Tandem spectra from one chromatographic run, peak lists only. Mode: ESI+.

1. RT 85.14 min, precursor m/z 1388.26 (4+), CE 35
x = 1991.8590 relInt = 100, x = 1935.2357 relInt = 73, x = 1948.7034 relInt = 67, x = 1961.0419 relInt = 64, x = 1976.9569 relInt = 64, x = 1985.0826 relInt = 58,
x = 1968.3923 relInt = 51, x = 1958.2087 relInt = 50, x = 1905.5558 relInt = 45, x = 1945.0314 relInt = 38, x = 1989.6644 relInt = 36, x = 1846.4623 relInt = 35,
x = 1997.2235 relInt = 35, x = 1868.4260 relInt = 34, x = 1994.2218 relInt = 34, x = 1966.4091 relInt = 31, x = 1930.0692 relInt = 30, x = 1929.2668 relInt = 29

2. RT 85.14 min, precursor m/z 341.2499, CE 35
x = 323.3749 relInt = 100, x = 247.3122 relInt = 10, x = 120.9759 relInt = 3, x = 135.0529 relInt = 3, x = 146.9786 relInt = 2, x = 231.2752 relInt = 2,
x = 283.0905 relInt = 2

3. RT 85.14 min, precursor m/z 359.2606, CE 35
x = 341.2511 relInt = 100, x = 251.3108 relInt = 24, x = 323.2289 relInt = 3, x = 264.8228 relInt = 2, x = 233.2863 relInt = 2

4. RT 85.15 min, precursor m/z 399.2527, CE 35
x = 381.4070 relInt = 100, x = 311.3229 relInt = 52, x = 297.2083 relInt = 32, x = 283.1989 relInt = 26, x = 380.7132 relInt = 15, x = 269.1408 relInt = 13,
x = 255.1522 relInt = 12, x = 339.2874 relInt = 11, x = 312.6966 relInt = 11, x = 363.0543 relInt = 9, x = 267.0084 relInt = 8, x = 325.3359 relInt = 8,
x = 371.4332 relInt = 8, x = 299.1335 relInt = 7, x = 309.0866 relInt = 7, x = 271.1488 relInt = 7, x = 228.0701 relInt = 6, x = 226.9743 relInt = 5

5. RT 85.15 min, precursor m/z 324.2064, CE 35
x = 268.1016 relInt = 100, x = 212.1433 relInt = 3, x = 306.1720 relInt = 2

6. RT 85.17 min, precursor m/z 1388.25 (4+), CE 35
x = 1993.1166 relInt = 100, x = 1995.2679 relInt = 28, x = 1974.8386 relInt = 24, x = 1967.2356 relInt = 18, x = 1892.0399 relInt = 18, x = 1991.3236 relInt = 16,
x = 1981.8019 relInt = 10, x = 1899.7499 relInt = 9, x = 1922.4060 relInt = 6, x = 1947.2877 relInt = 5, x = 1988.6273 relInt = 4, x = 1992.4384 relInt = 4,
x = 1972.9387 relInt = 4, x = 1941.7848 relInt = 4, x = 1905.4093 relInt = 4, x = 1982.5956 relInt = 3, x = 1792.6506 relInt = 3, x = 1888.4684 relInt = 3

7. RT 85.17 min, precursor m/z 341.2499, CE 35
x = 323.2875 relInt = 100, x = 231.0497 relInt = 6, x = 305.1336 relInt = 3, x = 299.2543 relInt = 3, x = 135.0885 relInt = 3, x = 121.0776 relInt = 2

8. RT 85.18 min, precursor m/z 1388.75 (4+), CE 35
x = 1864.7761 relInt = 100, x = 1944.5968 relInt = 56, x = 1965.3865 relInt = 48, x = 1913.1980 relInt = 46, x = 1977.4603 relInt = 41, x = 1985.1598 relInt = 32,
x = 1879.6638 relInt = 27, x = 1934.8334 relInt = 14, x = 1930.2810 relInt = 14, x = 1968.5159 relInt = 13, x = 1976.6300 relInt = 11, x = 1994.8810 relInt = 9,
x = 1986.8287 relInt = 9, x = 1993.8953 relInt = 8, x = 1993.1730 relInt = 6, x = 1957.3566 relInt = 6, x = 1972.9926 relInt = 6, x = 1981.1439 relInt = 5

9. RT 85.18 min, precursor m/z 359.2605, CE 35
x = 341.2389 relInt = 100, x = 251.2411 relInt = 25, x = 323.3411 relInt = 5, x = 305.3276 relInt = 3, x = 247.0748 relInt = 2, x = 340.2020 relInt = 2

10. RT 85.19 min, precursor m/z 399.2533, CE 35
x = 381.3325 relInt = 100, x = 311.2012 relInt = 75, x = 297.2960 relInt = 27, x = 283.2601 relInt = 16, x = 339.2013 relInt = 9, x = 255.2262 relInt = 9,
x = 271.0748 relInt = 9, x = 313.1177 relInt = 9, x = 268.0616 relInt = 8, x = 227.1408 relInt = 8, x = 199.1507 relInt = 8, x = 363.4121 relInt = 8,
x = 327.0593 relInt = 7, x = 382.3334 relInt = 6, x = 241.1871 relInt = 6, x = 211.0893 relInt = 5, x = 284.1047 relInt = 4, x = 228.8550 relInt = 4

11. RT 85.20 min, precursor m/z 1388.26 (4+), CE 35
x = 1939.8331 relInt = 100, x = 1934.6205 relInt = 77, x = 1948.1194 relInt = 58, x = 1954.6755 relInt = 43, x = 1914.9437 relInt = 40, x = 1931.6769 relInt = 39,
x = 1997.2706 relInt = 27, x = 1959.8524 relInt = 25, x = 1920.9376 relInt = 20, x = 1896.8390 relInt = 20, x = 1905.8402 relInt = 16, x = 1958.7625 relInt = 14,
x = 1966.7454 relInt = 13, x = 1981.3292 relInt = 12, x = 1941.0826 relInt = 12, x = 1979.8478 relInt = 10, x = 1860.1813 relInt = 10, x = 1884.9257 relInt = 9

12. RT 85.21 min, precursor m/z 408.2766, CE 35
x = 323.2199 relInt = 100, x = 341.2469 relInt = 95, x = 391.2943 relInt = 51, x = 265.0370 relInt = 35, x = 273.1768 relInt = 30, x = 162.9375 relInt = 26,
x = 283.2750 relInt = 24, x = 183.0399 relInt = 22, x = 342.9296 relInt = 22, x = 372.4571 relInt = 19, x = 373.1345 relInt = 18, x = 215.1665 relInt = 18,
x = 201.2219 relInt = 14, x = 323.8380 relInt = 13, x = 157.1567 relInt = 12, x = 131.0280 relInt = 10, x = 271.0987 relInt = 10, x = 310.1926 relInt = 9

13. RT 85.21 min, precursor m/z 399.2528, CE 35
x = 381.3789 relInt = 100, x = 311.2178 relInt = 48, x = 297.2995 relInt = 32, x = 283.2515 relInt = 23, x = 313.1653 relInt = 15, x = 325.3696 relInt = 14,
x = 255.0464 relInt = 13, x = 269.2506 relInt = 13, x = 285.2060 relInt = 9, x = 227.1316 relInt = 8, x = 299.1948 relInt = 7, x = 227.9906 relInt = 6,
x = 295.7019 relInt = 6, x = 122.9225 relInt = 6, x = 213.0874 relInt = 5, x = 355.2086 relInt = 5, x = 282.0541 relInt = 4, x = 308.8907 relInt = 4

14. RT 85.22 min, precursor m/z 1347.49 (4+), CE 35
x = 1920.7419 relInt = 100, x = 1966.9641 relInt = 66, x = 1893.5302 relInt = 65, x = 1900.3845 relInt = 64, x = 1917.2379 relInt = 63, x = 1991.5461 relInt = 56,
x = 1967.8995 relInt = 45, x = 1995.0597 relInt = 43, x = 1973.3074 relInt = 35, x = 1886.7330 relInt = 30, x = 1882.1350 relInt = 24, x = 1974.3264 relInt = 23,
x = 1993.2965 relInt = 19, x = 1960.1578 relInt = 18, x = 1981.0751 relInt = 18, x = 1866.1444 relInt = 17, x = 1948.2844 relInt = 16, x = 1945.1868 relInt = 16

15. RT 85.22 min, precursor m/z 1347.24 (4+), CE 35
x = 1971.8502 relInt = 100, x = 1934.7814 relInt = 88, x = 1951.7042 relInt = 58, x = 1968.3719 relInt = 58, x = 1983.6671 relInt = 48, x = 1936.4596 relInt = 39,
x = 1863.4183 relInt = 35, x = 1990.5614 relInt = 21, x = 1939.4397 relInt = 18, x = 1997.7841 relInt = 15, x = 1975.3137 relInt = 15, x = 1996.2678 relInt = 8,
x = 1984.6366 relInt = 8, x = 1978.7235 relInt = 8, x = 1846.9747 relInt = 8, x = 1866.9807 relInt = 7, x = 1944.7328 relInt = 7, x = 1918.4817 relInt = 6

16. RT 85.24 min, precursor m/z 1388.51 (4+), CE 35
x = 1936.3357 relInt = 100, x = 1995.9689 relInt = 62, x = 1974.9822 relInt = 35, x = 1955.3904 relInt = 23, x = 1986.3259 relInt = 20, x = 1989.4099 relInt = 16,
x = 1992.9618 relInt = 14, x = 1997.0182 relInt = 14, x = 1988.3029 relInt = 12, x = 1929.9291 relInt = 8, x = 1863.4968 relInt = 8, x = 1956.4601 relInt = 7,
x = 1945.8700 relInt = 6, x = 1984.5160 relInt = 5, x = 1999.2677 relInt = 4, x = 1931.0096 relInt = 4, x = 1932.4666 relInt = 4, x = 1919.3387 relInt = 4

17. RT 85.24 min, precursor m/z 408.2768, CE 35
x = 355.2542 relInt = 100, x = 318.3788 relInt = 85, x = 372.7350 relInt = 82, x = 199.1983 relInt = 62, x = 336.9927 relInt = 61, x = 161.0989 relInt = 55,
x = 313.3083 relInt = 54, x = 197.2411 relInt = 47, x = 376.9423 relInt = 46, x = 133.0816 relInt = 43, x = 349.2628 relInt = 38, x = 271.0122 relInt = 37,
x = 171.1022 relInt = 34, x = 135.0040 relInt = 34, x = 265.3037 relInt = 30, x = 229.0746 relInt = 28, x = 159.0252 relInt = 27, x = 157.0543 relInt = 24

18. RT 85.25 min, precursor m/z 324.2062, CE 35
x = 268.1518 relInt = 100, x = 212.0880 relInt = 3

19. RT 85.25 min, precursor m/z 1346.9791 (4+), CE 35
x = 1935.0223 relInt = 100, x = 1983.9236 relInt = 89, x = 1978.0028 relInt = 43, x = 1990.7928 relInt = 39, x = 1998.1383 relInt = 29, x = 1993.4406 relInt = 25,
x = 1914.1593 relInt = 23, x = 1968.8024 relInt = 20, x = 1981.2845 relInt = 15, x = 1941.2053 relInt = 14, x = 1903.3947 relInt = 11, x = 1999.5956 relInt = 10,
x = 1988.9083 relInt = 9, x = 1956.2035 relInt = 5, x = 1984.9310 relInt = 5, x = 1907.0988 relInt = 4, x = 1949.6132 relInt = 4, x = 1985.7166 relInt = 4

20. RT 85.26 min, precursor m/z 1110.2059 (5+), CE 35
x = 1975.4532 relInt = 100, x = 1984.4524 relInt = 75, x = 1827.5909 relInt = 51, x = 1971.9169 relInt = 29, x = 1992.3944 relInt = 25, x = 1901.2411 relInt = 23,
x = 1905.2927 relInt = 23, x = 1991.7252 relInt = 18, x = 1917.1335 relInt = 14, x = 1944.9807 relInt = 14, x = 1940.4047 relInt = 14, x = 1868.5638 relInt = 13,
x = 1995.3479 relInt = 11, x = 1949.7112 relInt = 11, x = 1089.0867 relInt = 10, x = 1957.7545 relInt = 10, x = 1962.8407 relInt = 10, x = 1988.7618 relInt = 9

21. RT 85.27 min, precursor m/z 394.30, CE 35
x = 341.2663 relInt = 100, x = 376.1223 relInt = 48, x = 304.0944 relInt = 30, x = 359.2368 relInt = 19, x = 271.3325 relInt = 10, x = 321.9507 relInt = 10,
x = 358.1456 relInt = 9, x = 323.1476 relInt = 9, x = 331.8493 relInt = 8, x = 344.2268 relInt = 7, x = 336.2954 relInt = 6, x = 362.3490 relInt = 6,
x = 335.1382 relInt = 6, x = 290.2232 relInt = 5, x = 285.1047 relInt = 5, x = 281.9506 relInt = 5, x = 229.0216 relInt = 4, x = 348.3918 relInt = 4

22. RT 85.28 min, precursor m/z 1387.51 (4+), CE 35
x = 1913.8860 relInt = 100, x = 1939.2631 relInt = 94, x = 1997.5316 relInt = 90, x = 1988.2561 relInt = 90, x = 1990.8043 relInt = 66, x = 1969.6786 relInt = 51,
x = 1898.9877 relInt = 42, x = 1919.6476 relInt = 34, x = 1909.3253 relInt = 22, x = 1936.5353 relInt = 20, x = 1972.8993 relInt = 16, x = 1958.7068 relInt = 14,
x = 1924.6731 relInt = 13, x = 1974.5730 relInt = 13, x = 1875.7762 relInt = 13, x = 1914.9135 relInt = 12, x = 1921.3499 relInt = 10, x = 1994.1882 relInt = 10

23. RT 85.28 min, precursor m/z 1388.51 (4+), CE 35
x = 1951.7677 relInt = 100, x = 1968.4596 relInt = 97, x = 1989.9045 relInt = 78, x = 1962.9377 relInt = 41, x = 1931.6749 relInt = 35, x = 1958.4845 relInt = 33,
x = 1961.6506 relInt = 22, x = 1994.1598 relInt = 19, x = 1906.8406 relInt = 17, x = 1966.7030 relInt = 13, x = 1912.6866 relInt = 12, x = 1934.3204 relInt = 11,
x = 1981.7865 relInt = 11, x = 1948.8431 relInt = 10, x = 1973.3014 relInt = 10, x = 1985.1432 relInt = 10, x = 1970.0736 relInt = 9, x = 1919.2179 relInt = 9

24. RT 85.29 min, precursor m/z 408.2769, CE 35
x = 341.2697 relInt = 100, x = 343.1442 relInt = 16, x = 292.3380 relInt = 12, x = 196.9845 relInt = 12, x = 243.2143 relInt = 11, x = 355.4337 relInt = 10,
x = 269.3362 relInt = 9, x = 253.2812 relInt = 8, x = 373.2494 relInt = 7, x = 121.0854 relInt = 7, x = 279.3309 relInt = 6, x = 366.4135 relInt = 6,
x = 256.9796 relInt = 6, x = 256.1202 relInt = 6, x = 163.9963 relInt = 5, x = 367.3744 relInt = 5, x = 227.0280 relInt = 5, x = 311.1753 relInt = 5

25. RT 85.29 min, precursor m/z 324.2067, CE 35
x = 268.1551 relInt = 100, x = 212.1111 relInt = 3

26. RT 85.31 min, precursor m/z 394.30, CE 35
x = 341.2828 relInt = 100, x = 376.1047 relInt = 60, x = 377.0525 relInt = 30, x = 257.1968 relInt = 18, x = 271.0618 relInt = 13, x = 353.1077 relInt = 10,
x = 261.0512 relInt = 5, x = 211.2169 relInt = 4, x = 333.9304 relInt = 4

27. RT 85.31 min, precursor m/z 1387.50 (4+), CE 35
x = 1994.5394 relInt = 100, x = 1999.1241 relInt = 92, x = 1906.5026 relInt = 68, x = 1970.8756 relInt = 55, x = 1958.5212 relInt = 29, x = 1960.7108 relInt = 22,
x = 1912.9681 relInt = 22, x = 1996.2814 relInt = 17, x = 1980.1437 relInt = 17, x = 1953.7828 relInt = 17, x = 1968.8439 relInt = 16, x = 1986.5510 relInt = 14,
x = 1993.6262 relInt = 13, x = 1939.4261 relInt = 13, x = 1909.0680 relInt = 11, x = 1935.1990 relInt = 11, x = 1871.1608 relInt = 10, x = 1974.9437 relInt = 9

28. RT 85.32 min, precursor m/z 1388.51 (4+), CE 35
x = 1903.7526 relInt = 100, x = 1847.9880 relInt = 43, x = 1953.3231 relInt = 42, x = 1982.3528 relInt = 35, x = 1957.3483 relInt = 14, x = 1983.1251 relInt = 13,
x = 1951.4828 relInt = 11, x = 1996.2838 relInt = 10, x = 1976.9645 relInt = 9, x = 1934.8186 relInt = 8, x = 1971.0295 relInt = 8, x = 1947.7860 relInt = 6,
x = 1971.7356 relInt = 5, x = 1980.1647 relInt = 5, x = 1933.0964 relInt = 4, x = 1998.3723 relInt = 4, x = 1911.5613 relInt = 3, x = 1949.8995 relInt = 3

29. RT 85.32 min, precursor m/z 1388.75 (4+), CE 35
x = 1942.3068 relInt = 100, x = 1988.5868 relInt = 36, x = 1947.6356 relInt = 22, x = 1996.7278 relInt = 14, x = 1991.6871 relInt = 13, x = 1956.9812 relInt = 13,
x = 1923.6041 relInt = 13, x = 1952.6974 relInt = 12, x = 1850.7560 relInt = 11, x = 1968.0348 relInt = 5, x = 1910.4050 relInt = 3, x = 1821.6810 relInt = 3,
x = 1946.2914 relInt = 3, x = 1964.7867 relInt = 3, x = 1982.2689 relInt = 3, x = 1928.1447 relInt = 2, x = 1969.7313 relInt = 2

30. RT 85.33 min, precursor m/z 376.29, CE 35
x = 341.2416 relInt = 100, x = 358.9589 relInt = 46, x = 360.8697 relInt = 20, x = 209.0783 relInt = 10, x = 358.0168 relInt = 7, x = 314.3131 relInt = 5,
x = 332.1120 relInt = 5, x = 262.2003 relInt = 4, x = 249.3102 relInt = 4, x = 166.8613 relInt = 4, x = 137.8495 relInt = 3, x = 322.3976 relInt = 3

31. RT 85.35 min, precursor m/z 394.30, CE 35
x = 376.2693 relInt = 100, x = 377.3704 relInt = 62, x = 271.2812 relInt = 33, x = 257.2003 relInt = 29, x = 353.0499 relInt = 24, x = 182.0746 relInt = 20,
x = 222.9302 relInt = 14, x = 345.8693 relInt = 13, x = 374.3658 relInt = 11, x = 303.9079 relInt = 8, x = 364.9384 relInt = 8, x = 213.2496 relInt = 7,
x = 273.8922 relInt = 6, x = 272.9673 relInt = 5, x = 363.4217 relInt = 5, x = 192.9648 relInt = 5, x = 173.0787 relInt = 4, x = 153.1529 relInt = 4

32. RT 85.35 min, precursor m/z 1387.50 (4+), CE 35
x = 1970.0914 relInt = 100, x = 1975.5675 relInt = 51, x = 1974.4242 relInt = 39, x = 1994.5902 relInt = 24, x = 1995.8590 relInt = 21, x = 1977.3002 relInt = 19,
x = 1951.5500 relInt = 15, x = 1971.0413 relInt = 14, x = 1978.3317 relInt = 14, x = 1982.3264 relInt = 13, x = 1956.2186 relInt = 12, x = 1981.0667 relInt = 11,
x = 1971.9506 relInt = 10, x = 1824.7903 relInt = 10, x = 1959.2274 relInt = 10, x = 1960.1095 relInt = 6, x = 1991.3578 relInt = 6, x = 1854.4470 relInt = 6

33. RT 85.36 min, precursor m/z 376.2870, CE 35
x = 341.2968 relInt = 100, x = 358.9614 relInt = 52, x = 358.0081 relInt = 16, x = 323.2940 relInt = 14, x = 256.1336 relInt = 9, x = 330.8813 relInt = 8,
x = 328.0682 relInt = 8, x = 239.1467 relInt = 8, x = 250.2998 relInt = 7, x = 342.2113 relInt = 7, x = 241.1641 relInt = 6, x = 334.9893 relInt = 6,
x = 326.7592 relInt = 6, x = 325.2080 relInt = 6, x = 344.7896 relInt = 5, x = 319.9290 relInt = 5, x = 207.2085 relInt = 5, x = 122.9231 relInt = 5

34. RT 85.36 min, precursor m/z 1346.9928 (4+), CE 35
x = 1948.0251 relInt = 100, x = 1940.0847 relInt = 79, x = 1981.8596 relInt = 63, x = 1990.8505 relInt = 41, x = 1998.8514 relInt = 35, x = 1906.5945 relInt = 34,
x = 1971.9496 relInt = 22, x = 1927.9296 relInt = 22, x = 1963.0696 relInt = 17, x = 1972.9020 relInt = 14, x = 1923.8625 relInt = 14, x = 1977.4728 relInt = 13,
x = 1936.9296 relInt = 13, x = 1946.7159 relInt = 11, x = 1794.5177 relInt = 11, x = 1876.5206 relInt = 11, x = 1935.3431 relInt = 11, x = 1992.4027 relInt = 10

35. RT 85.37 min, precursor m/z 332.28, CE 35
x = 296.8993 relInt = 100, x = 300.8253 relInt = 85, x = 213.2500 relInt = 84, x = 302.0193 relInt = 67, x = 149.0949 relInt = 64, x = 135.1161 relInt = 62,
x = 141.1383 relInt = 51, x = 255.3078 relInt = 39, x = 105.1287 relInt = 37, x = 278.3474 relInt = 31, x = 161.0417 relInt = 31, x = 154.9299 relInt = 31,
x = 181.0948 relInt = 20, x = 265.1394 relInt = 20, x = 328.2714 relInt = 19

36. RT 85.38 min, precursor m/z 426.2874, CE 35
x = 408.2236 relInt = 100, x = 357.2346 relInt = 12, x = 359.3042 relInt = 10, x = 332.2197 relInt = 10, x = 389.9299 relInt = 10, x = 281.1169 relInt = 8,
x = 365.2504 relInt = 7, x = 346.2722 relInt = 6, x = 350.0652 relInt = 6, x = 387.7590 relInt = 6, x = 406.4804 relInt = 5, x = 385.2798 relInt = 4,
x = 285.0510 relInt = 4, x = 358.2141 relInt = 4, x = 264.0544 relInt = 4, x = 228.0415 relInt = 4, x = 268.1396 relInt = 3, x = 311.6829 relInt = 3

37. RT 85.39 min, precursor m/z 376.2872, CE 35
x = 341.3419 relInt = 100, x = 359.0588 relInt = 91, x = 334.7812 relInt = 26, x = 332.8386 relInt = 13, x = 340.0506 relInt = 9, x = 284.2024 relInt = 7,
x = 266.7720 relInt = 6, x = 173.1879 relInt = 4, x = 222.9314 relInt = 4

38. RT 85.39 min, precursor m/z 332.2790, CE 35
x = 297.0757 relInt = 100, x = 279.2345 relInt = 96, x = 315.1342 relInt = 62, x = 314.3041 relInt = 57, x = 301.1850 relInt = 46, x = 283.1182 relInt = 37,
x = 261.2557 relInt = 33, x = 196.8940 relInt = 25, x = 223.1735 relInt = 23, x = 135.0756 relInt = 20, x = 324.3505 relInt = 18, x = 272.2954 relInt = 18,
x = 191.1640 relInt = 18, x = 195.0976 relInt = 15, x = 254.9507 relInt = 14, x = 240.1656 relInt = 13, x = 236.0263 relInt = 12, x = 141.0779 relInt = 12

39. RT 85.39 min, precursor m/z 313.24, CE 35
x = 295.0781 relInt = 100, x = 173.2058 relInt = 9, x = 277.3234 relInt = 6, x = 304.3239 relInt = 5, x = 282.0015 relInt = 4, x = 285.1450 relInt = 4,
x = 182.9488 relInt = 3, x = 108.9055 relInt = 3, x = 279.3257 relInt = 3, x = 266.9142 relInt = 2, x = 253.8947 relInt = 2

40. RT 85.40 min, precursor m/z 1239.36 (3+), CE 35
x = 1994.9996 relInt = 100, x = 1981.7860 relInt = 78, x = 1915.1522 relInt = 21, x = 1960.0399 relInt = 17, x = 1952.7644 relInt = 14, x = 1947.0155 relInt = 13,
x = 1991.1361 relInt = 13, x = 1923.2179 relInt = 13, x = 1947.8329 relInt = 13, x = 1836.3094 relInt = 13, x = 1988.9471 relInt = 13, x = 1958.2521 relInt = 8,
x = 1951.1746 relInt = 7, x = 1986.2667 relInt = 7, x = 1884.8759 relInt = 7, x = 1907.4991 relInt = 7, x = 1978.4935 relInt = 7, x = 1961.9974 relInt = 6

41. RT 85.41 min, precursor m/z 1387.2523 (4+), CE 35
x = 1984.0587 relInt = 100, x = 1930.9296 relInt = 48, x = 1916.8466 relInt = 43, x = 1958.9324 relInt = 42, x = 1894.2488 relInt = 39, x = 1964.4979 relInt = 35,
x = 1946.4816 relInt = 32, x = 1935.1151 relInt = 31, x = 1841.9806 relInt = 31, x = 1992.9711 relInt = 24, x = 1884.9352 relInt = 22, x = 1970.1516 relInt = 18,
x = 1908.2880 relInt = 14, x = 1988.6371 relInt = 13, x = 1947.5662 relInt = 13, x = 1885.9084 relInt = 12, x = 1995.6559 relInt = 10, x = 1987.8132 relInt = 9

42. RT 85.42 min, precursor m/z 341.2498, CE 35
x = 325.3150 relInt = 100, x = 307.1882 relInt = 9, x = 301.2279 relInt = 2

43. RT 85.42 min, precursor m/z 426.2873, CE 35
x = 408.2530 relInt = 100, x = 390.1314 relInt = 13, x = 229.0248 relInt = 9, x = 334.0165 relInt = 9, x = 169.0421 relInt = 8, x = 246.8250 relInt = 7,
x = 402.3742 relInt = 7, x = 293.2888 relInt = 6, x = 384.9400 relInt = 6, x = 411.1681 relInt = 6, x = 333.3060 relInt = 6, x = 339.2920 relInt = 5,
x = 230.2850 relInt = 5, x = 289.3265 relInt = 5, x = 342.2813 relInt = 5, x = 311.8938 relInt = 5, x = 416.9883 relInt = 5, x = 268.1514 relInt = 4

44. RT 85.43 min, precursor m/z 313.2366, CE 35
x = 295.1656 relInt = 100, x = 277.1478 relInt = 2, x = 137.0019 relInt = 2

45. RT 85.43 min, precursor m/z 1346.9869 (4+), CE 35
x = 1975.7522 relInt = 100, x = 1982.1643 relInt = 19, x = 1906.8988 relInt = 12, x = 1897.9156 relInt = 9, x = 1950.0623 relInt = 8, x = 1840.8881 relInt = 7,
x = 1776.2052 relInt = 3, x = 1983.2478 relInt = 3, x = 1973.2253 relInt = 3, x = 1987.7413 relInt = 3, x = 1957.7400 relInt = 3, x = 1938.6227 relInt = 2

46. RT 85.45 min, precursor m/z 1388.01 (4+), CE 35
x = 1966.6469 relInt = 100, x = 1992.7474 relInt = 72, x = 1976.6984 relInt = 55, x = 1998.7745 relInt = 44, x = 1960.7684 relInt = 25, x = 1950.7452 relInt = 22,
x = 1961.8617 relInt = 18, x = 1990.8568 relInt = 16, x = 1986.1873 relInt = 14, x = 1975.8616 relInt = 11, x = 1962.8220 relInt = 10, x = 1980.8162 relInt = 9,
x = 1965.7883 relInt = 7, x = 1874.9500 relInt = 7, x = 1903.0297 relInt = 6, x = 1928.8136 relInt = 6, x = 1984.2150 relInt = 6, x = 1941.0067 relInt = 6

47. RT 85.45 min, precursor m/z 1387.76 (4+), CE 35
x = 1997.5319 relInt = 100, x = 1958.3383 relInt = 82, x = 1985.1283 relInt = 25, x = 1970.2758 relInt = 20, x = 1944.3053 relInt = 13, x = 1999.8605 relInt = 12,
x = 1982.0966 relInt = 11, x = 1962.6036 relInt = 10, x = 1967.9984 relInt = 9, x = 1994.3517 relInt = 9, x = 1993.5275 relInt = 9, x = 1992.5565 relInt = 8,
x = 1945.8889 relInt = 7, x = 1983.6389 relInt = 5, x = 1980.8606 relInt = 4, x = 1998.7947 relInt = 4, x = 1991.6467 relInt = 4, x = 1961.3391 relInt = 4

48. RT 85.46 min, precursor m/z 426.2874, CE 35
x = 408.3112 relInt = 100, x = 411.3346 relInt = 13, x = 368.0396 relInt = 13, x = 382.3279 relInt = 13, x = 223.2400 relInt = 12, x = 336.2336 relInt = 10,
x = 327.9596 relInt = 9, x = 339.1776 relInt = 8, x = 264.0548 relInt = 8, x = 396.2512 relInt = 8, x = 312.2989 relInt = 7, x = 357.2671 relInt = 7,
x = 242.2256 relInt = 7, x = 332.3523 relInt = 6, x = 338.0052 relInt = 6, x = 384.3347 relInt = 6, x = 379.9894 relInt = 6, x = 406.4344 relInt = 5

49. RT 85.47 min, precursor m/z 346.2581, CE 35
x = 328.0813 relInt = 100, x = 329.0563 relInt = 77, x = 279.1578 relInt = 55, x = 310.7301 relInt = 30, x = 275.2592 relInt = 29, x = 185.0868 relInt = 21,
x = 149.0536 relInt = 21, x = 237.1448 relInt = 18, x = 253.1544 relInt = 16, x = 293.1631 relInt = 15, x = 215.0765 relInt = 15, x = 197.2541 relInt = 15,
x = 183.1190 relInt = 11, x = 227.1971 relInt = 11, x = 195.1218 relInt = 10, x = 256.9388 relInt = 9, x = 297.1551 relInt = 8, x = 165.1522 relInt = 7

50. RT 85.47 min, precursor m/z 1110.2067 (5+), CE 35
x = 1989.7000 relInt = 100, x = 1896.8870 relInt = 53, x = 1992.8043 relInt = 53, x = 1991.3075 relInt = 45, x = 1986.7914 relInt = 35, x = 1947.8739 relInt = 29,
x = 1942.7870 relInt = 24, x = 1974.7872 relInt = 20, x = 1993.8619 relInt = 16, x = 1970.5770 relInt = 16, x = 1998.7894 relInt = 12, x = 1945.0280 relInt = 11,
x = 1960.4860 relInt = 10, x = 1965.9564 relInt = 9, x = 1925.0199 relInt = 9, x = 1968.0071 relInt = 8, x = 1937.4441 relInt = 8, x = 1978.6487 relInt = 8

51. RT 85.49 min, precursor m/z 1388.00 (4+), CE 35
x = 1917.4314 relInt = 100, x = 1971.5636 relInt = 84, x = 1985.2906 relInt = 58, x = 1856.9664 relInt = 48, x = 1978.3346 relInt = 45, x = 1958.5621 relInt = 36,
x = 1964.0961 relInt = 36, x = 1945.7050 relInt = 26, x = 1962.3090 relInt = 25, x = 1803.4174 relInt = 24, x = 1892.4847 relInt = 23, x = 1957.7224 relInt = 20,
x = 1858.4333 relInt = 19, x = 1953.1887 relInt = 17, x = 1933.8259 relInt = 17, x = 1969.2620 relInt = 14, x = 1935.1907 relInt = 14, x = 1936.0105 relInt = 14

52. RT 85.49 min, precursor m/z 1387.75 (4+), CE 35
x = 1962.0331 relInt = 100, x = 1973.1635 relInt = 20, x = 1998.0286 relInt = 19, x = 1952.0096 relInt = 15, x = 1986.6863 relInt = 12, x = 1991.8011 relInt = 10,
x = 1948.6014 relInt = 8, x = 1983.5909 relInt = 8, x = 1943.0217 relInt = 7, x = 1971.0211 relInt = 6, x = 1877.9910 relInt = 5, x = 1979.7292 relInt = 5,
x = 1977.3448 relInt = 5, x = 1916.4382 relInt = 5, x = 1963.7727 relInt = 4, x = 1758.4701 relInt = 4, x = 1814.0280 relInt = 4, x = 1982.8318 relInt = 4

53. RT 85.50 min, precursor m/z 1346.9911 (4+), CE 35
x = 1991.2019 relInt = 100, x = 1959.4935 relInt = 93, x = 1974.6545 relInt = 21, x = 1952.1155 relInt = 16, x = 1996.3263 relInt = 15, x = 1877.6122 relInt = 9,
x = 1975.2898 relInt = 9, x = 1987.0193 relInt = 8, x = 1940.2706 relInt = 7, x = 1997.8177 relInt = 6, x = 1968.5345 relInt = 6, x = 1966.5364 relInt = 5,
x = 1901.9764 relInt = 5, x = 1990.1288 relInt = 5, x = 1945.6395 relInt = 4, x = 1964.4698 relInt = 4, x = 1970.2577 relInt = 4, x = 1915.7693 relInt = 4

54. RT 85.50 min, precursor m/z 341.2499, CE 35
x = 325.2432 relInt = 100, x = 294.0964 relInt = 3, x = 301.1349 relInt = 3, x = 247.2966 relInt = 3

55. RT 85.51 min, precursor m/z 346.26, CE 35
x = 328.2671 relInt = 100, x = 329.1871 relInt = 60, x = 279.3224 relInt = 57, x = 251.1717 relInt = 44, x = 293.2068 relInt = 33, x = 275.2983 relInt = 20,
x = 253.1964 relInt = 19, x = 304.7127 relInt = 15, x = 249.1616 relInt = 15, x = 314.9301 relInt = 14, x = 211.0615 relInt = 14, x = 297.1550 relInt = 13,
x = 183.1559 relInt = 13, x = 127.0871 relInt = 11, x = 209.1014 relInt = 11, x = 188.8849 relInt = 11, x = 310.1246 relInt = 11, x = 235.1910 relInt = 10

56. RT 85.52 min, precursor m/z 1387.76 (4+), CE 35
x = 1947.2493 relInt = 100, x = 1916.4850 relInt = 66, x = 1924.0231 relInt = 58, x = 1998.4260 relInt = 36, x = 1963.9733 relInt = 31, x = 1991.8152 relInt = 26,
x = 1984.3488 relInt = 16, x = 1955.5460 relInt = 13, x = 1873.2338 relInt = 13, x = 1810.6399 relInt = 11, x = 1975.2921 relInt = 11, x = 1973.0995 relInt = 9,
x = 1995.1486 relInt = 9, x = 1951.9386 relInt = 8, x = 1880.7714 relInt = 7, x = 1907.6366 relInt = 7, x = 1992.4877 relInt = 6, x = 1977.5964 relInt = 6

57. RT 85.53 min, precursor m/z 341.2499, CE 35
x = 323.3049 relInt = 100, x = 247.2064 relInt = 5, x = 245.2368 relInt = 3, x = 120.9665 relInt = 3, x = 305.1345 relInt = 3

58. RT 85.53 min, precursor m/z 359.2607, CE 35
x = 341.3125 relInt = 100, x = 251.2299 relInt = 20, x = 265.2068 relInt = 8, x = 247.1660 relInt = 5, x = 225.2182 relInt = 3, x = 328.2864 relInt = 3,
x = 284.9229 relInt = 3, x = 329.2106 relInt = 3, x = 210.1722 relInt = 3, x = 197.1870 relInt = 2, x = 187.1709 relInt = 2, x = 283.2090 relInt = 2,
x = 221.0229 relInt = 2

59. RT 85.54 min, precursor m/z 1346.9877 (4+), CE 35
x = 1991.8661 relInt = 100, x = 1937.0906 relInt = 27, x = 1998.2068 relInt = 21, x = 1993.0558 relInt = 16, x = 1972.9490 relInt = 11, x = 1953.5358 relInt = 8,
x = 1983.2317 relInt = 7, x = 1857.5641 relInt = 6, x = 1982.1288 relInt = 5, x = 1999.2076 relInt = 4, x = 1948.6398 relInt = 3, x = 1946.0704 relInt = 3,
x = 1970.0427 relInt = 3, x = 1950.0519 relInt = 3, x = 1916.2395 relInt = 3, x = 1961.9952 relInt = 2, x = 1943.3712 relInt = 2, x = 1956.1354 relInt = 2

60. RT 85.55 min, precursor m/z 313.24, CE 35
x = 295.1755 relInt = 100, x = 277.2377 relInt = 6, x = 259.1500 relInt = 2, x = 194.9529 relInt = 2

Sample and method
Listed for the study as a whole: food metagenome, blank sample
Instrument: LTQ-FT (Thermo Fisher Scientific)
This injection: organism: food metagenome; food: Honey
Data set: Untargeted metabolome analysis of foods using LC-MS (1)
